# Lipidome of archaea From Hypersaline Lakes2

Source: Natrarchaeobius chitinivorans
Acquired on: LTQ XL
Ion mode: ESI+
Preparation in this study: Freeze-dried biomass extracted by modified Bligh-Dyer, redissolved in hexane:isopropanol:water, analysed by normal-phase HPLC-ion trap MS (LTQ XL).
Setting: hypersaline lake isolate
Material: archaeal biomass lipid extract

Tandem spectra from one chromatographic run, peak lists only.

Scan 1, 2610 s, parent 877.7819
strong (>30%): 803.767 723.624 527.404 373.294
medium (5-30%): 859.783 804.724 724.763 705.716 597.675 579.451 505.598 443.358 408.865 357.338 355.354 339.347 337.316
weak (<5%): 580.543 528.451 509.443 229.255 225.077

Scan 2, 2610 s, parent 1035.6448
strong (>30%): 1015.804 1014.805 940.853 879.860 878.825
medium (5-30%): 1016.754 942.782 941.791 939.890 880.866 877.919 309.104 291.219
weak (<5%): 996.630

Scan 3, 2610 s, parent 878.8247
strong (>30%): 804.841 724.616 373.379
medium (5-30%): 860.662 805.764 804.092 725.840 723.594 598.487 597.477 580.597 579.594 528.544 527.443 510.555 427.503 374.333 358.429 357.249 340.235 339.229 211.061

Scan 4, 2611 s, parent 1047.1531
strong (>30%): 1003.291 1002.381 1001.509 993.754 967.690 966.810 966.096 958.778 958.169 553.413
medium (5-30%): 1040.481 1029.234 1026.970 1013.682 1004.936 896.838 666.621 554.411 537.487 454.393 383.245 367.307

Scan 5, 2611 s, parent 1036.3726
strong (>30%): 1015.776 982.730 947.286 941.823 879.769
medium (5-30%): 1018.054 1016.750 942.723 940.997 880.795 878.880 877.828 309.162
weak (<5%): 1018.801 997.695 943.752 881.826 628.522 515.457 345.318 310.132 291.090

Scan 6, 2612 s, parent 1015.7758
strong (>30%): 997.682 861.744 291.076
medium (5-30%): 998.905 941.622 862.727 860.661 805.912 642.635 293.046 292.076 217.093 211.021
weak (<5%): 1013.526 880.883 859.828 647.406 572.469 571.583 346.958 331.307 294.122

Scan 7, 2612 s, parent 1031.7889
strong (>30%): 1013.775 939.711 877.742
medium (5-30%): 1014.752 940.810 878.820 309.106 291.173
weak (<5%): 995.695

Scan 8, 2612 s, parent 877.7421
strong (>30%): 803.718 723.584 527.399 373.393
medium (5-30%): 859.807 804.740 724.528 597.520 579.657 528.313 509.210 505.565 453.288 443.310 407.680 368.804 358.341 357.247 355.354 337.390 211.106
weak (<5%): 213.230

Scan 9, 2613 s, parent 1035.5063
strong (>30%): 1014.804 940.840 879.824 878.837
medium (5-30%): 1016.754 1015.777 941.787 940.089 880.836 877.709 309.077
weak (<5%): 996.608 942.731 291.211

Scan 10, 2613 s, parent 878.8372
strong (>30%): 804.678 724.726 723.953 374.299 373.350 357.410
medium (5-30%): 860.619 805.823 803.594 725.780 706.909 598.658 597.580 580.580 579.571 528.345 527.415 428.433 427.399 339.672 338.975 211.047

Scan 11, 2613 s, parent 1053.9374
strong (>30%): 1035.844 961.867 900.960 899.899
medium (5-30%): 1053.926 1051.441 1036.861 962.759 901.990 826.949 825.877 745.857 331.155
weak (<5%): 1037.905 979.933 963.774 881.957 773.585 746.992 703.473

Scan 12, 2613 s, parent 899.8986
strong (>30%): 746.899 745.839
medium (5-30%): 882.976 881.978 825.827 747.963 527.547
weak (<5%): 826.907 457.408

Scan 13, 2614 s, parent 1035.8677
strong (>30%): 1015.778 1014.725 941.709 940.843 879.915 879.052 878.335
medium (5-30%): 1016.770 942.722 940.210 880.784 309.114 291.143
weak (<5%): 1017.827 997.765 996.604 943.767 881.870 310.156

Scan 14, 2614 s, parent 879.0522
strong (>30%): 805.766 804.539 725.577 724.661 723.690 373.293 357.419 339.354
medium (5-30%): 861.752 860.615 599.608 598.636 580.487 529.608 528.532 527.428 509.660 506.440 409.719 375.380 358.337 211.144

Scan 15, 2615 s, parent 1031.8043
strong (>30%): 1013.699 939.664 877.801
medium (5-30%): 1014.752 940.761 878.762 309.126 291.021
weak (<5%): 995.740

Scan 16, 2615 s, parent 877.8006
strong (>30%): 803.776 723.593 527.543 427.519 373.356 211.058
medium (5-30%): 859.792 804.768 724.817 705.490 597.581 579.496 509.620 505.359 499.841 407.502 374.411
weak (<5%): 523.672 491.547 358.324 297.155 197.095

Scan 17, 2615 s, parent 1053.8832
strong (>30%): 1035.998 961.822 900.850 899.807
medium (5-30%): 1053.883 1051.312 1036.919 962.888 901.978 826.830 825.829 745.896 331.028
weak (<5%): 1037.830 963.959 881.940 773.629 746.879 703.520 313.063

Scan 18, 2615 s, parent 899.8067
strong (>30%): 746.925 745.912
medium (5-30%): 881.854 747.942 527.475 457.456
weak (<5%): 882.908 826.950 825.910

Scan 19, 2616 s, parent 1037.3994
strong (>30%): 983.336 982.658 947.838 947.193
medium (5-30%): 1019.331 1018.688 1018.071 1016.881 993.732 958.033 942.787 881.851 880.805 879.924 858.692 628.550 515.381 345.326 274.270
weak (<5%): 984.819 949.554 416.330

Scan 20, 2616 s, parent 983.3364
strong (>30%): 938.469 865.769 864.464 769.540 765.419 638.473 539.531
medium (5-30%): 974.465 973.830 953.790 948.354 947.380 881.873 841.721 840.685 770.584 639.569 634.604 540.518 426.308 327.065
weak (<5%): 771.441

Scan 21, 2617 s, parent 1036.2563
strong (>30%): 1015.791 941.757 879.816
medium (5-30%): 1016.735 1015.156 983.338 982.688 947.176 942.772 940.967 880.839 878.756 877.745 309.096
weak (<5%): 1018.507 1017.742 997.712 947.882 943.819 881.833 515.466 291.216

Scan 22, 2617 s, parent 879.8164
strong (>30%): 805.779 805.062 725.586 724.670 527.576 374.389 373.372
medium (5-30%): 861.696 806.737 707.788 599.604 598.553 581.505 580.637 528.468 407.481 376.335 375.376 358.227 212.014 211.111 183.209

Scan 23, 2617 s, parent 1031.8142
strong (>30%): 1013.813 939.781 877.777
medium (5-30%): 1014.879 940.788 878.765 309.055 291.185
weak (<5%): 995.718

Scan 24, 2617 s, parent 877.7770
strong (>30%): 803.759 723.656 527.570 427.508 373.345 357.223
medium (5-30%): 860.892 859.602 804.721 725.071 724.444 597.388 579.578 509.610 505.486 443.319 435.402 407.500 358.301 338.699 211.043 197.163

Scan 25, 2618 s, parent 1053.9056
strong (>30%): 1035.903 961.808 900.867 899.892
medium (5-30%): 1051.236 1036.885 962.839 901.922 826.898 825.877 773.527 745.965 703.523 331.132
weak (<5%): 1051.900 1038.036 963.887 881.908 746.979

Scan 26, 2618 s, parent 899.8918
strong (>30%): 746.887 745.889
medium (5-30%): 882.879 881.858 825.869 527.538 457.373
weak (<5%): 897.953 843.906 747.876 528.484

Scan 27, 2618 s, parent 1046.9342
strong (>30%): 1001.977 993.888 967.236 966.398 958.120 383.323
medium (5-30%): 1044.960 1040.404 1029.206 1027.144 1004.799 1002.897 958.749 766.021 749.810 666.560 553.429 537.557 454.341 406.423 384.252 367.348

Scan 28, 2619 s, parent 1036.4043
strong (>30%): 1015.782 982.680 947.064 941.811 879.816
medium (5-30%): 1018.004 1016.821 983.323 947.743 942.821 940.840 880.809 878.752 877.822 515.481 309.117 291.094
weak (<5%): 1018.679 997.620 967.938 881.935 628.460

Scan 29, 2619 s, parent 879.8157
strong (>30%): 805.641 725.753 724.662 723.827 373.361
medium (5-30%): 861.983 806.763 804.903 804.128 599.555 598.515 581.796 580.625 528.558 527.543 435.497 428.397 427.354 356.813 341.422 212.159 211.010

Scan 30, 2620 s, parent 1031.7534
strong (>30%): 1013.810 939.771 877.762
medium (5-30%): 1014.756 940.820 878.796 309.144 291.094
weak (<5%): 995.667 859.778 751.674

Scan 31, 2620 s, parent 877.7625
strong (>30%): 803.665 723.648 597.577 527.564 373.434 357.393 211.094
medium (5-30%): 860.918 859.738 724.362 705.495 579.602 523.469 509.467 505.608 443.423 435.472 355.224 339.251 319.316 253.198
weak (<5%): 409.460

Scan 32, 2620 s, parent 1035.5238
strong (>30%): 1015.807 1014.787 940.767 879.798 878.834
medium (5-30%): 1016.874 942.832 941.836 939.814 880.718 878.115 309.046 291.106
weak (<5%): 996.767

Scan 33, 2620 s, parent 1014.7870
strong (>30%): 996.668 860.777 291.066
medium (5-30%): 997.698 940.819 861.810 859.835 804.777 642.547 347.124 292.002 217.030 211.178
weak (<5%): 941.853 803.977 646.322 641.398 572.368 571.417 348.173 309.082 293.174

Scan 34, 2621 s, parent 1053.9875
strong (>30%): 1035.846 961.735 900.814 899.799
medium (5-30%): 1051.929 1051.279 1037.975 1036.923 962.825 901.876 826.785 825.855 773.537 745.936 703.538 331.098
weak (<5%): 963.898 881.845 774.604 746.950 704.527

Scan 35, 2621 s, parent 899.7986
strong (>30%): 746.891 745.930
medium (5-30%): 882.906 881.900 747.931 527.537
weak (<5%): 826.952 825.984 457.552

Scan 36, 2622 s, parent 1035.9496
strong (>30%): 1015.748 1014.851 941.780 879.824 878.861
medium (5-30%): 1016.727 942.776 941.018 880.876 877.733 309.196 291.155
weak (<5%): 1017.802 997.775 982.738 967.709 943.695 939.969 881.917

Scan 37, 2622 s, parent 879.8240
strong (>30%): 805.751 804.728 725.644 724.743 528.531 527.423 374.362 373.341 211.216
medium (5-30%): 861.723 860.272 803.742 723.635 599.701 598.498 580.601 529.337 429.484 428.436 427.441 375.357 212.239

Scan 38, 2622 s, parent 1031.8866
strong (>30%): 1013.826 939.714 877.805
medium (5-30%): 1014.789 940.751 878.814 309.084 291.154
weak (<5%): 995.568 751.548

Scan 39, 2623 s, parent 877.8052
strong (>30%): 803.747 723.701 579.417 527.520 373.208 357.398
medium (5-30%): 860.388 859.717 804.806 724.649 597.594 528.559 509.437 505.402 453.366 443.415 427.517 339.385 225.133 211.086
weak (<5%): 239.094 173.070

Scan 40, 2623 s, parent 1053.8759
strong (>30%): 1035.882 961.756 900.860 899.855
medium (5-30%): 1051.969 1051.171 1036.891 962.814 901.943 826.875 825.917 774.567 773.541 745.881 703.463 331.176
weak (<5%): 1037.955 963.852 897.990 746.915 704.578

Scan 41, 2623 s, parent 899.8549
strong (>30%): 747.007 745.923
medium (5-30%): 881.853 527.468
weak (<5%): 897.898 882.976 825.961 747.970 457.404

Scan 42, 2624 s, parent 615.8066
strong (>30%): 607.794 606.980 481.093
medium (5-30%): 606.060 598.813 563.197 481.982 421.914 378.129 355.988
weak (<5%): 585.671 584.939 579.746 472.490 465.739 443.835 399.769 385.308 317.817 295.829 229.796 177.091

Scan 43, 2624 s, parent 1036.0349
strong (>30%): 1015.778 941.769 879.869 879.238
medium (5-30%): 1018.037 1016.815 982.763 947.215 942.820 940.926 880.756 877.836
weak (<5%): 997.773 967.783 943.822 939.768 881.829 309.146 291.193

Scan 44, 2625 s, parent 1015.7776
strong (>30%): 997.612 861.903 291.061
medium (5-30%): 998.550 941.933 861.243 859.788 805.782 804.634 643.559 573.506 348.870 348.001 347.197 293.135 292.121 217.056 211.150
weak (<5%): 806.833 642.550 572.360 309.031

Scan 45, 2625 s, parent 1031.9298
strong (>30%): 1013.688 939.733 878.799 877.812
medium (5-30%): 1014.724 940.741 751.559 309.120 291.179
weak (<5%): 995.680 875.872 859.708 752.570

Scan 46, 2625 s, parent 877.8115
strong (>30%): 803.688 723.655 527.473 373.398
medium (5-30%): 859.708 804.662 725.045 724.364 597.751 597.129 579.460 528.380 509.424 427.480 357.316 339.377 211.028
weak (<5%): 801.822 705.528 505.562 267.271 183.048

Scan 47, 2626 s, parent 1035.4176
strong (>30%): 1015.840 1014.714 940.826 879.803 878.854
medium (5-30%): 1016.812 941.785 940.018 880.804 878.226 309.183 291.080
weak (<5%): 996.795 942.745

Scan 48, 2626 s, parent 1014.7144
strong (>30%): 996.669 860.626 291.160
medium (5-30%): 997.724 940.725 861.743 347.079 292.173 217.034 211.147
weak (<5%): 940.105 804.627 641.298 572.420 571.392 309.054 235.054 212.075

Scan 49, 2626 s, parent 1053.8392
strong (>30%): 1035.914 961.790 900.898 899.893
medium (5-30%): 1051.880 1051.088 1036.878 962.861 901.920 826.894 825.906 774.502 773.560 745.933 703.531 331.148
weak (<5%): 1037.941 1035.123 963.914 897.836 746.934 704.569

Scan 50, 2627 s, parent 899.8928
strong (>30%): 746.893 745.910
medium (5-30%): 898.002 882.950 881.785 826.864 825.801 747.899 527.447
weak (<5%): 843.975 743.937 619.586 549.511 528.466 458.504

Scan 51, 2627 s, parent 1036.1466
strong (>30%): 1015.697 982.690 941.810 879.842
medium (5-30%): 1017.948 1016.839 947.139 942.703 940.921 880.845 878.938 877.727 309.069 291.222
weak (<5%): 1018.865 997.782 967.734 947.999 943.811 939.871 881.884 515.520

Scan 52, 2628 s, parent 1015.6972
strong (>30%): 997.636 861.762 291.023
medium (5-30%): 998.578 941.811 862.732 860.666 859.619 642.627 571.487 348.253 347.252 293.083 292.006 217.155 211.105
weak (<5%): 805.862 664.578 591.630 572.201 561.666 409.660

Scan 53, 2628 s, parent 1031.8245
strong (>30%): 1013.820 939.732 877.763
medium (5-30%): 1014.746 940.826 878.885 751.543 309.161 291.187
weak (<5%): 1011.815 995.551 875.800 859.832 752.576

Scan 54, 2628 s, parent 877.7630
strong (>30%): 859.692 803.818 723.639 527.478 373.286 339.304
medium (5-30%): 860.777 804.748 705.138 597.568 579.492 523.615 509.463 505.457 443.362 427.461 357.422 225.262 211.184
weak (<5%): 705.944 598.651 208.990

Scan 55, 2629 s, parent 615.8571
strong (>30%): 607.162
medium (5-30%): 608.193 606.128 481.129 377.973
weak (<5%): 598.718 585.179 579.612 563.721 562.930 482.052 421.712 406.463 399.993 385.276 355.752 341.317 317.728 295.871 273.705 251.922 177.205

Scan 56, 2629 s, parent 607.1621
strong (>30%): 481.024
medium (5-30%): 598.591 591.578 584.922 563.032 481.960 473.142 472.289 421.873 400.132 385.343 377.762 355.918 341.291 333.970 295.725 273.732 251.793 229.795 221.195 177.202 133.136

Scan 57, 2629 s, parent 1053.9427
strong (>30%): 1035.848 961.889 900.807 899.874 773.560
medium (5-30%): 1051.925 1051.318 1036.909 962.838 901.915 897.981 826.766 825.786 774.606 745.873 704.412 703.476 331.098
weak (<5%): 1037.918 963.851 775.673 746.878

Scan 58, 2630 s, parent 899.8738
strong (>30%): 899.876 746.839 745.787
medium (5-30%): 897.935 882.978 881.854 747.776 619.478 527.536 457.526
weak (<5%): 825.809 744.017 620.452 528.518

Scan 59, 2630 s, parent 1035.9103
strong (>30%): 1015.729 1014.737 941.795 879.763 878.796
medium (5-30%): 1017.898 1016.777 982.597 967.764 947.108 942.788 940.784 880.811 877.844 309.128 291.080
weak (<5%): 1033.899 997.670 968.648 940.022 310.124

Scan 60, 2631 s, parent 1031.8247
strong (>30%): 1013.750 939.695 877.708
medium (5-30%): 1014.776 940.843 878.845 752.579 751.493 309.144 291.101
weak (<5%): 1011.677 995.652 937.674 875.868
